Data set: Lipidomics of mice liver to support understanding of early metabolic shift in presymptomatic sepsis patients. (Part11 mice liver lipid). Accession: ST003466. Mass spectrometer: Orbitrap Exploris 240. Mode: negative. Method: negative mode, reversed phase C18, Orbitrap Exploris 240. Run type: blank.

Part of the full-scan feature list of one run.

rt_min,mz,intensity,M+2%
17.98,390.880,4.5e4,-
17.98,489.214,3.8e4,-
17.98,867.807,3.8e4,-
17.98,543.224,2.4e4,-
17.99,789.792,4.5e4,-
17.99,643.849,3.0e4,-
17.99,254.101,2.9e4,-
17.99,443.897,2.8e4,-
18.00,784.829,3.6e4,-
18.00,712.838,3.4e4,-
18.00,496.833,3.1e4,-
18.00,620.844,2.9e4,-
18.01,318.952,4.0e4,-
18.01,1101.880,3.2e4,-
18.01,757.835,3.1e4,-
18.01,537.858,3.0e4,-
18.02,410.162,3.1e4,-
18.02,229.921,3.0e4,-
18.02,221.903,2.8e4,-
18.02,520.839,2.6e4,-
18.03,762.773,4.0e4,-
18.03,504.135,4.0e4,-
18.03,271.921,3.3e4,-
18.03,296.951,2.6e4,-
18.04,589.901,4.9e4,-
18.04,1102.882,3.4e4,-
18.04,205.840,3.1e4,-
18.04,733.832,2.8e4,-
18.04,836.771,2.6e4,-
18.04,569.846,2.5e4,-
18.06,710.825,3.1e4,-
18.06,688.831,2.8e4,-
18.06,383.143,2.8e4,-
18.07,815.792,4.0e4,-
18.07,239.067,3.3e4,-
18.07,436.894,3.2e4,-
18.07,692.848,3.2e4,-
18.07,764.770,2.7e4,-
18.10,908.777,3.0e4,-
18.10,585.271,3.0e4,-
18.10,364.938,2.8e4,-
18.10,697.816,2.5e4,-
18.11,490.823,5.0e4,-
18.11,207.837,3.7e4,-
18.12,564.819,3.8e4,-
18.12,348.984,3.6e4,-
18.13,725.816,3.8e4,-
18.13,918.807,3.6e4,-
18.13,494.106,3.0e4,-
18.13,234.912,2.6e4,-
18.14,912.788,4.5e4,-
18.14,698.798,4.4e4,-
18.14,520.872,3.5e4,-
18.14,427.862,3.1e4,-
18.14,511.884,2.8e4,-
18.14,278.830,2.5e4,-
18.15,856.765,3.8e4,-
18.15,664.827,3.6e4,-
18.15,492.897,2.8e4,-
18.15,355.158,2.6e4,-
18.15,593.122,2.5e4,-
18.16,587.827,3.9e4,-
18.16,747.806,3.9e4,-
18.16,722.787,2.9e4,-
18.16,546.932,2.6e4,-
18.16,522.914,2.4e4,-
18.17,494.836,4.0e4,-
18.17,857.778,3.5e4,-
18.17,778.811,2.9e4,-
18.17,227.493,2.8e4,-
18.18,307.923,3.3e4,-
18.18,645.784,2.6e4,-
18.19,596.840,4.9e4,-
18.19,227.495,2.9e4,-
18.19,218.874,2.5e4,-
18.22,643.850,4.1e4,-
18.22,657.828,4.1e4,-
18.22,773.807,3.2e4,-
18.22,620.845,3.0e4,-
18.22,515.903,2.8e4,-
18.22,396.891,2.6e4,-
18.23,404.882,3.8e4,-
18.23,245.893,3.8e4,-
18.23,713.781,2.7e4,-
18.24,579.872,3.4e4,-
18.24,205.840,3.2e4,-
18.24,757.835,3.2e4,-
18.24,637.834,2.7e4,-
18.25,609.558,3.4e4,-
18.25,228.963,3.4e4,-
18.26,462.880,3.5e4,-
18.26,364.938,3.0e4,-
18.26,564.821,2.8e4,-
18.26,460.864,2.5e4,-
18.27,711.774,2.9e4,-
18.27,400.926,2.9e4,-
18.27,622.878,2.6e4,-
18.27,290.873,2.6e4,-
18.28,707.845,3.9e4,-
18.28,369.127,3.0e4,-
